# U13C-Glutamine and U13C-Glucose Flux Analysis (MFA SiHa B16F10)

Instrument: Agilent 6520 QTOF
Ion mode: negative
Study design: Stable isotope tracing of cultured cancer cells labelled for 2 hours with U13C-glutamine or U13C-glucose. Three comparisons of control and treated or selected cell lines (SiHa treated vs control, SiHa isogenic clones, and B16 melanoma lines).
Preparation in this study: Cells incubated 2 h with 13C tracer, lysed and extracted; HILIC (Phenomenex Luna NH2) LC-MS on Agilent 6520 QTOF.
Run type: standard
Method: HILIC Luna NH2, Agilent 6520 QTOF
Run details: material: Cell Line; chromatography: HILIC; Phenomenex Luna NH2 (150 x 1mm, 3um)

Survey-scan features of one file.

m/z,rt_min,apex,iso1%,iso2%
257.047,7.62,7.3e2,-,-
266.152,7.63,9.1e2,-,-
176.929,7.63,8.4e2,-,-
599.232,7.65,1.2e3,-,-
129.091,7.65,8.2e2,-,-
263.004,7.67,8.6e2,-,-
286.100,7.68,1.2e3,-,-
210.929,7.72,1.5e3,-,-
235.182,7.72,1.3e3,-,-
93.035,7.73,1.0e3,-,-
466.165,7.73,8.1e2,-,-
146.028,7.75,1.2e3,-,-
254.958,7.75,8.6e2,-,-
286.104,7.77,8.1e2,-,-
272.103,7.80,1.1e3,-,-
288.067,7.80,7.3e2,-,-
235.180,7.82,1.5e3,-,-
292.890,7.82,1.4e3,-,-
266.149,7.82,1.1e3,-,-
198.957,7.83,7.5e2,-,-
310.898,7.83,7.5e2,-,-
286.910,7.85,8.9e2,-,-
256.235,7.85,7.8e2,-,-
940.000,7.87,1.0e3,-,-
1030.012,7.87,9.9e2,-,-
855.979,7.87,9.3e2,-,-
691.974,7.87,9.1e2,-,-
267.147,7.87,7.4e2,-,-
177.039,7.88,1.6e3,-,-
285.047,7.88,1.3e3,-,-
407.158,7.88,9.6e2,-,-
334.146,7.88,8.9e2,37,-
444.136,7.92,7.8e2,-,-
337.898,7.98,7.7e2,-,-
253.020,8.00,1.2e3,-,-
286.100,8.00,8.6e2,-,-
257.046,8.03,9.4e2,-,-
176.981,8.05,1.5e3,-,-
121.030,8.05,8.6e2,-,-
345.089,8.07,1.2e3,-,-
272.105,8.07,1.1e3,-,-
386.818,8.07,8.2e2,-,-
326.036,8.07,7.6e2,-,-
325.028,8.08,1.5e3,-,-
205.158,8.08,9.4e2,-,-
263.007,8.10,1.2e3,-,-
186.973,8.12,1.1e3,-,-
254.905,8.12,8.1e2,-,-
1041.041,8.13,1.7e3,-,-
353.139,8.15,7.5e2,-,-
212.075,8.17,9.6e2,-,-
327.028,8.17,7.2e2,-,-
291.101,8.18,9.5e2,-,-
369.242,8.18,7.7e2,-,-
211.076,8.20,1.6e3,-,-
272.102,8.20,1.1e3,-,-
253.019,8.23,1.3e3,-,-
326.032,8.27,1.0e3,-,-
210.930,8.28,1.5e3,-,-
325.032,8.28,1.4e3,-,-
254.958,8.28,9.1e2,-,-
727.991,8.28,7.5e2,-,-
175.162,8.28,7.4e2,-,-
176.927,8.30,9.4e2,-,-
635.213,8.32,7.4e2,-,-
192.070,8.33,9.9e2,-,-
263.006,8.37,1.0e3,-,-
286.102,8.38,1.1e3,-,-
241.218,8.38,9.0e2,-,-
329.094,8.40,7.8e2,-,-
332.269,8.42,1.0e3,-,-
318.148,8.43,9.4e2,-,-
354.853,8.43,7.8e2,-,-
248.045,8.43,7.7e2,-,-
393.290,8.45,8.5e2,-,-
297.018,8.45,7.5e2,-,-
289.061,8.47,1.7e3,-,-
292.891,8.48,1.6e3,-,-
254.957,8.48,9.3e2,-,-
211.073,8.50,1.6e3,-,-
319.145,8.50,9.7e2,-,-
177.041,8.53,1.7e3,-,-
466.174,8.53,8.1e2,-,-
326.030,8.55,9.3e2,-,-
211.076,8.57,1.6e3,-,-
192.070,8.57,1.3e3,-,-
352.857,8.57,8.8e2,-,-
202.053,8.60,8.1e2,-,-
174.058,8.63,1.3e3,-,-
156.949,8.63,9.2e2,-,-
353.139,8.65,7.8e2,-,-
958.972,8.67,9.8e2,-,-
291.098,8.67,8.4e2,-,-
194.929,8.68,1.8e3,-,-
225.080,8.68,7.5e2,-,-
286.911,8.70,1.2e3,-,-
327.025,8.70,7.3e2,-,-
345.089,8.72,1.1e3,-,-
263.003,8.73,1.0e3,-,-
284.267,8.75,9.7e2,-,-
266.150,8.78,9.1e2,-,-
186.975,8.78,7.7e2,-,-
272.101,8.80,9.8e2,-,-
691.975,8.80,7.6e2,-,-
254.959,8.82,8.8e2,-,-
334.143,8.83,9.2e2,-,-
304.057,8.83,8.5e2,-,-
465.170,8.85,1.6e3,-,-
210.929,8.87,1.5e3,-,-
345.096,8.87,1.2e3,-,-
121.029,8.90,1.5e3,-,-
263.006,8.92,8.4e2,-,-
325.027,8.93,1.4e3,-,-
228.160,8.93,1.4e3,-,-
388.815,8.93,9.5e2,-,-
248.043,8.93,7.6e2,-,-
176.926,8.97,7.4e2,-,-
288.072,8.97,7.3e2,-,-
326.029,9.00,1.6e3,-,-
329.093,9.00,1.3e3,-,-
285.046,9.00,1.2e3,-,-
435.086,9.00,7.9e2,-,-
212.075,9.02,8.7e2,-,-
266.148,9.03,9.6e2,-,-
228.161,9.03,8.6e2,-,-
256.236,9.08,7.6e2,-,-
93.035,9.08,7.5e2,-,-
254.960,9.10,9.1e2,-,-
327.033,9.10,7.5e2,-,-
466.165,9.10,7.2e2,-,-
263.105,9.17,7.7e2,-,-
272.103,9.22,9.0e2,-,-
327.026,9.22,8.9e2,-,-
263.004,9.22,8.8e2,-,-
284.270,9.22,7.9e2,-,-
334.138,9.23,7.3e2,-,-
186.973,9.30,9.5e2,-,-
254.961,9.30,8.7e2,-,-
345.095,9.33,1.0e3,-,-
263.006,9.35,8.4e2,-,-
233.047,9.37,1.6e3,-,-
274.054,9.37,1.3e3,-,-
336.895,9.37,1.2e3,-,-
284.266,9.37,1.0e3,-,-
352.855,9.37,8.3e2,-,-
290.063,9.37,8.1e2,-,-
466.172,9.37,7.2e2,-,-
256.235,9.43,7.7e2,-,-
274.051,9.45,1.5e3,-,-
174.059,9.45,1.3e3,-,-
241.216,9.45,8.3e2,-,-
958.972,9.45,7.6e2,-,-
234.921,9.47,8.0e2,-,-
211.077,9.48,1.3e3,-,-
336.898,9.48,1.3e3,-,-
334.141,9.50,8.8e2,-,-
138.940,9.50,7.5e2,-,-
233.923,9.53,9.0e2,-,-
209.067,9.53,8.8e2,-,-
156.947,9.55,1.3e3,-,-
263.004,9.55,8.5e2,-,-
286.100,9.55,7.2e2,-,-
352.853,9.55,7.2e2,-,-
227.201,9.57,1.4e3,-,-
194.905,9.57,1.1e3,-,-
272.104,9.57,8.0e2,-,-
417.075,9.60,1.1e3,-,-
215.036,9.60,7.4e2,-,-
289.060,9.62,1.4e3,-,-
176.925,9.62,9.2e2,-,-
353.138,9.62,8.9e2,-,-
253.017,9.65,9.5e2,-,-
635.203,9.65,8.2e2,-,-
406.156,9.67,1.2e3,-,-
361.189,9.67,7.9e2,-,-
138.018,9.68,8.5e2,-,-
266.150,9.68,8.0e2,-,-
156.949,9.70,1.0e3,-,-
234.924,9.70,8.1e2,-,-
134.972,9.70,7.9e2,-,-
194.932,9.72,1.5e3,-,-
417.071,9.72,8.7e2,-,-
254.905,9.72,7.7e2,-,-
406.159,9.77,1.1e3,-,-
272.101,9.77,7.4e2,-,-
289.063,9.78,1.6e3,-,-
284.265,9.78,7.4e2,-,-
442.134,9.82,1.3e3,-,-
261.126,9.82,8.4e2,-,-
186.972,9.83,7.2e2,-,-
326.034,9.85,8.2e2,-,-
635.211,9.88,1.1e3,-,-
253.020,9.88,1.0e3,-,-
312.906,9.90,8.2e2,-,-
232.998,9.90,8.0e2,-,-
258.920,9.92,1.7e3,-,-
330.917,9.92,7.5e2,-,-
361.185,9.92,7.3e2,-,-
289.058,9.93,1.3e3,-,-
256.236,9.93,7.2e2,-,-
